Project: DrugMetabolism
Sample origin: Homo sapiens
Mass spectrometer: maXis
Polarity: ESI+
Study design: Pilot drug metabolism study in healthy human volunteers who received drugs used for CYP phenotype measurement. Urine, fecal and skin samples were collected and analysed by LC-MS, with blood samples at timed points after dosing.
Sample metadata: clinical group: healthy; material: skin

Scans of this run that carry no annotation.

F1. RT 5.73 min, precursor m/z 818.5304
{"peaks": [[89.054, 1], [117.086, 1], [131.069, 1], [133.083, 2], [144.075, 1], [166.087, 1], [177.108, 1], [188.100, 1], [219.120, 1], [221.135, 1], [232.127, 1], [254.141, 1], [265.166, 1], [309.190, 1], [320.179, 1], [333.187, 1], [358.766, 1], [505.360, 2], [659.888, 1], [785.519, 1], [786.035, 2], [786.528, 2], [787.022, 1], [807.554, 1], [808.032, 1], [808.536, 1], [814.584, 1], [815.451, 1], [815.540, 1], [816.049, 15], [816.438, 1], [816.554, 14], [818.529, 100]]}

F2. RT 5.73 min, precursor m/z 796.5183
{"peaks": [[89.052, 2], [117.085, 1], [133.083, 4], [144.072, 1], [166.088, 1], [169.196, 1], [175.131, 1], [177.108, 1], [188.101, 1], [199.122, 1], [210.112, 1], [254.142, 1], [265.167, 1], [336.257, 1], [337.107, 1], [365.128, 1], [377.215, 1], [385.368, 1], [459.319, 1], [763.507, 1], [785.527, 1], [786.030, 1], [786.530, 1], [787.023, 1], [792.560, 1], [793.568, 2], [794.035, 12], [794.105, 1], [794.536, 11], [796.515, 100]]}

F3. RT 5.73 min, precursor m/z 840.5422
{"peaks": [[89.051, 2], [99.075, 2], [113.128, 1], [117.086, 4], [133.080, 4], [159.099, 1], [166.088, 2], [188.101, 2], [221.140, 2], [265.166, 2], [276.153, 3], [341.346, 2], [386.375, 2], [393.220, 1], [437.248, 2], [503.195, 2], [689.042, 1], [752.496, 3], [752.986, 3], [774.495, 2], [775.039, 1], [807.538, 5], [808.036, 6], [808.536, 1], [829.554, 2], [836.575, 5], [836.618, 3], [837.393, 1], [837.518, 1], [837.557, 2], [837.616, 3], [837.693, 2], [838.059, 16], [838.569, 16], [840.541, 100]]}

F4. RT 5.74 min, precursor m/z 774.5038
{"peaks": [[89.053, 2], [117.086, 1], [124.076, 1], [133.083, 3], [144.075, 1], [166.086, 1], [177.111, 3], [188.103, 1], [199.123, 1], [210.115, 1], [221.138, 3], [232.128, 1], [243.151, 1], [265.165, 1], [287.189, 1], [341.342, 1], [385.372, 1], [459.321, 1], [741.492, 1], [741.997, 1], [763.513, 1], [764.010, 1], [764.518, 1], [771.539, 1], [772.023, 12], [772.527, 12], [774.503, 100]]}

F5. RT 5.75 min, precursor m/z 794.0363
{"peaks": [[87.039, 10], [89.055, 21], [99.111, 8], [133.084, 29], [144.071, 12], [166.087, 19], [169.194, 9], [177.110, 25], [178.104, 6], [188.100, 6], [221.137, 13], [254.134, 6], [276.160, 7], [337.110, 17], [358.269, 8], [377.213, 14], [763.510, 35], [764.011, 28], [764.514, 12], [785.542, 8], [786.020, 10], [790.513, 8], [790.551, 7], [791.004, 12], [791.457, 6], [791.560, 38], [792.059, 7], [794.036, 100]]}

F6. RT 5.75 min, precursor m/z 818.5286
{"peaks": [[87.038, 1], [89.052, 1], [131.060, 1], [133.084, 3], [144.074, 3], [166.089, 1], [175.131, 1], [177.113, 2], [210.115, 2], [221.138, 2], [232.128, 3], [254.140, 2], [276.157, 2], [307.183, 1], [333.188, 1], [336.253, 1], [358.269, 2], [375.192, 1], [377.213, 2], [380.290, 1], [439.252, 1], [509.347, 1], [730.480, 1], [730.980, 2], [752.489, 3], [774.487, 1], [785.522, 4], [786.032, 5], [786.517, 1], [789.451, 1], [814.568, 1], [815.517, 2], [815.580, 3], [816.054, 11], [816.552, 8], [818.529, 100]]}

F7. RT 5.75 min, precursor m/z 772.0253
{"peaks": [[83.080, 5], [89.054, 21], [115.072, 4], [117.086, 11], [133.081, 27], [144.073, 5], [166.088, 16], [175.092, 5], [177.109, 20], [186.121, 6], [188.102, 6], [199.122, 5], [210.114, 7], [221.137, 5], [254.141, 7], [265.165, 6], [298.185, 4], [336.258, 4], [341.340, 6], [385.373, 6], [447.289, 4], [459.320, 12], [507.275, 4], [741.502, 10], [742.002, 10], [742.510, 8], [763.513, 7], [768.482, 5], [768.997, 5], [769.464, 7], [769.554, 13], [770.047, 8], [772.025, 100]]}

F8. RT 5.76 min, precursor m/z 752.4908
{"peaks": [[89.053, 2], [117.086, 1], [133.083, 2], [177.112, 2], [199.124, 1], [221.136, 2], [232.131, 1], [243.153, 1], [341.343, 1], [719.484, 1], [719.991, 1], [741.497, 1], [741.998, 1], [742.498, 1], [749.515, 1], [750.013, 13], [750.513, 10], [752.491, 100]]}

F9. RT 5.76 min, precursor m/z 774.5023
{"peaks": [[89.055, 2], [133.082, 3], [144.075, 1], [166.088, 1], [177.110, 2], [188.103, 1], [221.136, 1], [232.131, 1], [254.141, 1], [265.165, 1], [298.172, 1], [309.190, 1], [336.255, 1], [337.104, 1], [341.346, 1], [377.216, 1], [385.371, 1], [421.246, 1], [459.328, 1], [741.501, 3], [742.007, 2], [742.504, 2], [763.510, 1], [764.026, 1], [764.504, 1], [771.464, 1], [771.521, 1], [772.023, 11], [772.420, 1], [772.524, 11], [774.502, 100]]}

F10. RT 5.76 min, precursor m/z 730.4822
{"peaks": [[85.092, 1], [87.039, 1], [89.054, 2], [117.085, 1], [124.074, 1], [127.143, 1], [133.081, 4], [134.082, 1], [137.104, 1], [144.074, 1], [155.095, 1], [166.088, 1], [175.091, 1], [177.110, 4], [188.102, 1], [195.143, 1], [199.126, 1], [221.138, 4], [243.152, 2], [245.138, 1], [265.163, 1], [341.344, 1], [342.347, 1], [386.365, 1], [421.240, 1], [719.486, 1], [719.988, 1], [720.486, 1], [727.438, 1], [727.997, 9], [728.499, 8], [730.478, 100]]}

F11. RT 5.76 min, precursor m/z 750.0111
{"peaks": [[89.054, 10], [117.087, 7], [133.081, 17], [144.074, 8], [161.115, 4], [166.087, 11], [177.109, 20], [188.102, 11], [221.136, 10], [232.127, 8], [243.151, 6], [254.144, 6], [265.164, 5], [314.247, 4], [333.193, 6], [341.344, 4], [377.209, 5], [385.374, 7], [719.483, 17], [719.987, 14], [720.495, 6], [740.027, 4], [741.501, 6], [741.998, 10], [742.513, 4], [746.476, 5], [746.972, 5], [747.538, 24], [750.011, 100]]}

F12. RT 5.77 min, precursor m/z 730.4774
{"peaks": [[89.055, 1], [133.082, 2], [144.073, 1], [166.087, 1], [177.111, 1], [221.138, 1], [265.168, 1], [336.260, 1], [385.367, 1], [697.471, 1], [719.486, 1], [719.984, 1], [727.998, 9], [728.500, 7], [730.476, 100]]}

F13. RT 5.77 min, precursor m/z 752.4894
{"peaks": [[89.054, 2], [97.096, 1], [133.081, 3], [144.075, 2], [166.085, 1], [177.110, 1], [188.102, 1], [210.115, 1], [232.130, 1], [265.161, 1], [314.247, 1], [341.343, 1], [377.224, 1], [380.283, 1], [385.373, 1], [471.328, 1], [719.490, 2], [719.986, 2], [720.482, 1], [741.508, 1], [742.011, 1], [745.424, 1], [749.500, 1], [750.011, 11], [750.512, 8], [752.488, 100]]}

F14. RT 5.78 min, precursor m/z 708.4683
{"peaks": [[89.053, 2], [99.111, 1], [117.087, 1], [124.074, 1], [133.080, 3], [144.073, 1], [155.096, 1], [161.114, 1], [166.087, 2], [177.109, 2], [188.101, 1], [221.137, 1], [243.150, 1], [265.166, 1], [385.367, 1], [675.455, 1], [697.474, 1], [697.981, 1], [698.479, 1], [705.485, 1], [705.986, 7], [706.486, 6], [708.463, 100]]}

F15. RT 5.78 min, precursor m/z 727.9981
{"peaks": [[87.038, 7], [89.054, 17], [117.086, 10], [133.082, 26], [144.075, 12], [166.086, 12], [177.108, 22], [188.099, 6], [210.112, 15], [221.138, 8], [232.127, 12], [254.141, 5], [287.176, 5], [309.184, 5], [333.191, 5], [336.263, 5], [341.343, 7], [377.215, 6], [380.283, 10], [697.474, 20], [697.979, 15], [698.476, 9], [701.396, 5], [719.479, 11], [719.977, 11], [720.485, 6], [724.450, 6], [725.527, 14], [726.023, 5], [727.998, 100]]}

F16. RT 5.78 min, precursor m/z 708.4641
{"peaks": [[89.053, 1], [117.087, 1], [133.082, 2], [175.130, 1], [177.110, 2], [188.100, 1], [199.124, 1], [210.115, 1], [221.138, 1], [243.147, 1], [265.163, 1], [341.342, 1], [675.462, 1], [675.959, 1], [697.468, 2], [697.974, 1], [698.472, 1], [705.484, 1], [705.984, 11], [706.486, 9], [708.463, 100]]}

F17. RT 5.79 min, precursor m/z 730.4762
{"peaks": [[85.096, 1], [89.053, 2], [117.086, 1], [133.082, 2], [144.073, 1], [166.088, 1], [177.108, 2], [188.102, 1], [199.124, 1], [210.115, 1], [215.148, 1], [221.137, 1], [232.128, 1], [254.141, 1], [276.156, 1], [341.336, 1], [358.270, 1], [375.201, 1], [402.301, 1], [697.472, 3], [697.973, 2], [698.471, 1], [698.999, 1], [719.489, 1], [719.986, 2], [720.491, 1], [727.469, 1], [727.997, 9], [728.501, 8], [730.475, 100]]}

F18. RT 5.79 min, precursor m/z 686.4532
{"peaks": [[85.095, 1], [89.055, 1], [115.070, 1], [117.086, 2], [133.082, 3], [144.074, 1], [155.098, 1], [157.099, 1], [175.130, 1], [177.109, 3], [186.122, 3], [199.124, 1], [210.116, 1], [215.146, 1], [221.136, 2], [232.128, 1], [233.174, 1], [243.155, 1], [244.163, 1], [265.161, 1], [273.189, 1], [302.207, 1], [302.710, 1], [313.196, 1], [341.345, 1], [389.252, 1], [447.293, 1], [505.336, 1], [563.378, 1], [621.413, 1], [675.457, 1], [675.959, 1], [679.460, 1], [683.973, 7], [684.474, 6], [686.450, 100]]}

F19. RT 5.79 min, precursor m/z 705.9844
{"peaks": [[89.053, 16], [108.080, 6], [117.087, 7], [133.081, 26], [144.074, 13], [166.089, 8], [175.128, 7], [177.110, 27], [178.111, 5], [188.100, 17], [210.116, 7], [221.134, 13], [233.173, 6], [243.147, 9], [254.142, 7], [292.225, 4], [336.256, 7], [358.268, 5], [365.131, 8], [377.217, 7], [625.469, 7], [672.986, 5], [675.463, 13], [675.963, 15], [676.459, 10], [697.479, 17], [697.973, 12], [698.477, 8], [701.394, 5], [703.506, 19], [704.010, 7], [705.985, 100]]}

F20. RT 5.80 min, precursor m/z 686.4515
{"peaks": [[81.024, 1], [89.053, 1], [115.070, 1], [117.087, 2], [133.082, 2], [155.095, 1], [157.100, 1], [166.088, 1], [175.131, 1], [177.111, 1], [185.114, 1], [186.120, 3], [188.100, 1], [210.116, 1], [214.137, 1], [215.143, 3], [221.135, 1], [233.174, 1], [243.154, 1], [244.165, 3], [265.164, 1], [273.186, 2], [302.208, 1], [331.229, 1], [389.251, 1], [505.334, 1], [563.378, 1], [621.417, 1], [653.447, 1], [653.949, 1], [675.464, 2], [675.962, 2], [676.466, 1], [683.973, 12], [684.473, 9], [686.451, 100]]}

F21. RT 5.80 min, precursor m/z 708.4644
{"peaks": [[89.054, 2], [117.086, 2], [133.082, 3], [137.102, 1], [144.072, 1], [166.087, 1], [175.132, 1], [177.110, 2], [188.100, 1], [199.127, 1], [210.116, 1], [219.123, 1], [232.126, 1], [254.141, 1], [276.153, 1], [358.271, 1], [365.134, 2], [377.213, 1], [421.236, 1], [675.465, 2], [675.961, 2], [676.458, 1], [697.480, 1], [697.976, 1], [701.392, 1], [705.450, 1], [705.988, 9], [706.486, 9], [708.464, 100]]}

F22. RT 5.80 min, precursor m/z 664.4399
{"peaks": [[87.039, 1], [89.054, 2], [117.086, 1], [133.082, 3], [144.073, 1], [155.096, 1], [166.087, 1], [177.110, 2], [188.101, 1], [221.138, 1], [243.160, 1], [276.157, 1], [341.345, 1], [653.444, 1], [653.948, 1], [661.452, 1], [661.961, 5], [662.460, 5], [664.437, 100]]}

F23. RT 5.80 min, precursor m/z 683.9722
{"peaks": [[87.037, 11], [89.053, 21], [115.071, 12], [117.086, 16], [133.082, 26], [166.088, 17], [175.132, 16], [177.109, 21], [185.115, 9], [186.123, 17], [188.101, 12], [199.123, 10], [214.131, 7], [215.143, 8], [221.137, 20], [243.154, 15], [276.158, 7], [341.344, 9], [358.272, 9], [380.787, 10], [389.252, 9], [447.299, 8], [563.379, 10], [651.473, 9], [653.451, 14], [653.948, 17], [675.465, 13], [675.967, 15], [676.460, 7], [680.434, 7], [681.452, 8], [681.498, 12], [683.971, 100]]}

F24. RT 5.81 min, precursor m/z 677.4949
{"peaks": [[87.038, 11], [89.055, 11], [97.097, 9], [101.091, 14], [108.082, 46], [115.072, 25], [117.087, 47], [122.058, 9], [133.082, 30], [137.103, 64], [144.074, 11], [166.086, 12], [166.125, 23], [173.117, 11], [175.130, 100], [177.109, 23], [188.099, 15], [195.147, 20], [204.152, 57], [210.117, 10], [221.138, 10], [232.132, 14], [233.175, 64], [251.185, 10], [254.144, 14], [262.195, 22], [276.153, 10], [291.215, 24], [298.170, 9], [337.105, 15], [358.271, 12], [365.135, 29], [367.276, 8], [425.318, 12], [675.453, 21], [675.968, 15]]}

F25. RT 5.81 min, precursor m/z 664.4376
{"peaks": [[87.037, 1], [89.053, 2], [117.085, 1], [133.081, 3], [166.089, 1], [177.109, 2], [188.101, 1], [199.122, 1], [210.112, 1], [221.138, 1], [232.131, 1], [358.269, 1], [527.304, 1], [631.434, 1], [631.935, 1], [632.433, 1], [653.446, 2], [653.944, 1], [654.451, 1], [661.959, 9], [662.459, 7], [664.437, 100]]}

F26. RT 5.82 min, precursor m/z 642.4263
{"peaks": [[89.054, 2], [117.086, 1], [133.082, 4], [155.095, 1], [177.110, 3], [188.102, 1], [199.122, 1], [221.137, 1], [265.167, 1], [369.224, 1], [387.236, 1], [625.467, 1], [631.433, 1], [631.935, 1], [639.947, 4], [640.446, 4], [642.424, 100]]}

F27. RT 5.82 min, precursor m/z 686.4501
{"peaks": [[81.024, 1], [89.054, 3], [115.071, 2], [117.086, 4], [133.082, 2], [144.075, 1], [157.100, 1], [157.118, 1], [166.089, 1], [175.131, 2], [177.108, 2], [185.112, 2], [186.121, 3], [188.102, 2], [210.115, 1], [214.136, 2], [215.145, 2], [221.138, 1], [232.125, 1], [233.168, 1], [244.166, 3], [273.187, 2], [276.156, 1], [387.241, 1], [389.252, 1], [447.299, 1], [505.332, 2], [563.373, 2], [621.418, 1], [653.447, 2], [653.949, 2], [675.461, 1], [679.462, 1], [683.972, 8], [684.469, 8], [686.451, 100]]}

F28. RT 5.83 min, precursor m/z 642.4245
{"peaks": [[89.054, 2], [133.082, 2], [166.087, 1], [177.109, 2], [188.102, 1], [199.123, 1], [210.112, 1], [221.137, 1], [232.128, 1], [243.153, 1], [254.146, 1], [505.293, 1], [609.424, 1], [609.918, 1], [631.433, 2], [631.935, 2], [632.436, 1], [639.948, 7], [640.449, 5], [642.424, 100]]}

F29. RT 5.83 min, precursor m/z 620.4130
{"peaks": [[89.054, 3], [133.082, 3], [144.073, 1], [155.098, 1], [166.087, 1], [177.110, 3], [188.102, 1], [210.115, 1], [221.138, 1], [265.163, 1], [274.934, 1], [290.927, 1], [329.956, 1], [331.954, 1], [385.372, 1], [393.967, 1], [413.975, 1], [455.988, 1], [475.998, 1], [477.988, 2], [540.004, 3], [558.016, 1], [609.420, 2], [609.919, 1], [617.931, 4], [618.433, 3], [620.411, 100]]}

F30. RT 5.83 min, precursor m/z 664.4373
{"peaks": [[87.036, 1], [89.054, 2], [108.081, 1], [117.087, 1], [133.080, 2], [144.076, 1], [155.095, 1], [161.114, 1], [166.089, 1], [175.129, 1], [177.107, 2], [188.100, 1], [210.114, 1], [221.136, 1], [232.128, 1], [254.140, 1], [276.156, 1], [336.255, 1], [358.268, 1], [505.295, 1], [620.410, 1], [631.430, 2], [631.930, 1], [632.439, 1], [653.441, 1], [653.955, 1], [661.961, 6], [662.456, 4], [664.437, 100]]}

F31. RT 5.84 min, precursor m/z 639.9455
{"peaks": [[89.054, 39], [133.082, 38], [166.087, 38], [177.111, 21], [188.102, 10], [210.116, 10], [221.136, 11], [232.127, 13], [254.145, 12], [276.157, 11], [320.179, 8], [341.343, 9], [421.242, 10], [483.281, 8], [609.420, 40], [609.922, 18], [610.419, 7], [628.966, 7], [631.432, 31], [631.936, 16], [632.442, 19], [636.913, 9], [637.450, 28], [637.517, 8], [638.443, 18], [639.945, 100]]}

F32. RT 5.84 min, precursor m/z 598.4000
{"peaks": [[89.053, 2], [133.083, 2], [144.072, 1], [166.086, 1], [177.111, 1], [188.102, 1], [210.117, 1], [221.136, 1], [254.140, 1], [265.168, 1], [276.154, 1], [587.407, 1], [587.903, 1], [588.410, 1], [595.922, 2], [596.420, 2], [598.398, 100]]}

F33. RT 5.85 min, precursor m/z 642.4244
{"peaks": [[87.036, 1], [89.054, 2], [97.094, 1], [101.091, 1], [111.108, 1], [117.087, 2], [133.081, 3], [144.074, 2], [155.095, 1], [166.087, 2], [177.110, 2], [188.101, 1], [210.114, 1], [232.131, 1], [314.244, 1], [341.338, 1], [421.239, 1], [483.281, 1], [483.780, 1], [505.291, 1], [598.396, 1], [609.417, 2], [609.921, 1], [631.426, 2], [631.935, 1], [639.466, 1], [639.944, 4], [640.448, 4], [642.424, 100]]}

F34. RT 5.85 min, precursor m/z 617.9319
{"peaks": [[89.055, 15], [99.110, 9], [117.086, 15], [133.082, 46], [144.073, 23], [166.089, 17], [177.109, 31], [188.101, 25], [210.115, 14], [221.135, 21], [232.129, 11], [243.153, 9], [254.141, 10], [276.154, 11], [320.176, 9], [329.955, 8], [377.214, 9], [380.283, 18], [393.968, 8], [415.973, 8], [475.991, 7], [477.989, 19], [483.278, 15], [483.782, 9], [540.005, 47], [558.018, 12], [587.410, 21], [587.907, 17], [609.417, 29], [609.928, 18], [615.439, 12], [617.934, 100]]}

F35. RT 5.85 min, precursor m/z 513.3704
{"peaks": [[81.025, 54], [99.075, 11], [101.098, 8], [115.108, 42], [117.086, 53], [159.134, 10], [173.150, 100], [174.156, 14], [175.130, 8], [185.134, 66], [214.153, 56], [231.197, 21], [233.176, 20], [243.176, 17], [272.202, 9], [289.244, 16], [291.213, 8], [311.219, 12], [312.223, 5], [329.247, 5], [347.285, 10], [369.262, 12], [371.234, 7], [372.240, 8], [387.275, 16], [427.307, 8], [429.284, 14], [430.291, 6], [445.322, 6], [485.334, 14], [487.323, 15], [510.379, 7], [511.391, 15]]}

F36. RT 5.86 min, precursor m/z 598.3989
{"peaks": [[89.054, 2], [133.082, 3], [144.071, 1], [166.087, 1], [177.110, 2], [188.102, 1], [210.116, 1], [221.138, 1], [232.130, 1], [254.142, 1], [439.250, 1], [461.263, 1], [565.396, 1], [587.405, 2], [587.912, 1], [595.920, 3], [596.422, 2], [598.397, 100]]}

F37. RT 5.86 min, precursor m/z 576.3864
{"peaks": [[85.095, 1], [89.055, 3], [117.087, 1], [133.082, 3], [144.072, 1], [166.087, 1], [177.110, 3], [188.103, 1], [199.123, 1], [210.116, 1], [221.138, 1], [265.164, 1], [341.342, 1], [439.250, 1], [565.393, 1], [565.893, 1], [573.908, 2], [574.405, 2], [576.385, 100]]}

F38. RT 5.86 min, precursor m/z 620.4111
{"peaks": [[89.054, 1], [133.081, 2], [144.075, 1], [177.108, 2], [188.100, 2], [210.119, 2], [232.123, 1], [247.932, 1], [267.942, 1], [269.936, 1], [276.155, 1], [287.947, 2], [289.940, 1], [290.929, 1], [291.938, 1], [331.948, 1], [351.962, 1], [380.288, 1], [393.972, 2], [413.972, 1], [415.972, 1], [455.988, 1], [461.266, 2], [475.993, 2], [477.989, 5], [478.986, 1], [540.005, 13], [541.009, 1], [558.010, 3], [587.408, 1], [609.423, 3], [609.923, 1], [617.469, 1], [617.934, 5], [618.437, 4], [620.411, 100]]}

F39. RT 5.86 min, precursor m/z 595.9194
{"peaks": [[89.053, 53], [113.127, 11], [133.083, 75], [134.086, 11], [144.073, 25], [166.087, 33], [177.109, 34], [188.101, 35], [210.109, 18], [221.140, 15], [232.132, 24], [254.142, 13], [265.163, 12], [276.153, 20], [298.164, 13], [333.191, 14], [341.347, 13], [358.273, 10], [380.288, 13], [439.248, 21], [439.756, 12], [565.392, 37], [565.891, 18], [566.398, 27], [569.315, 11], [587.408, 45], [587.907, 41], [588.413, 11], [592.884, 14], [593.443, 11], [595.917, 100]]}

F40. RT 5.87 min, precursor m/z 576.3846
{"peaks": [[89.054, 2], [133.082, 3], [144.072, 1], [166.087, 1], [177.110, 2], [188.102, 1], [199.125, 1], [210.114, 1], [221.136, 1], [232.127, 1], [243.151, 1], [254.144, 1], [276.153, 1], [298.163, 1], [341.340, 1], [439.250, 1], [543.381, 2], [543.883, 1], [565.391, 2], [565.894, 2], [573.905, 4], [574.406, 4], [576.385, 100]]}
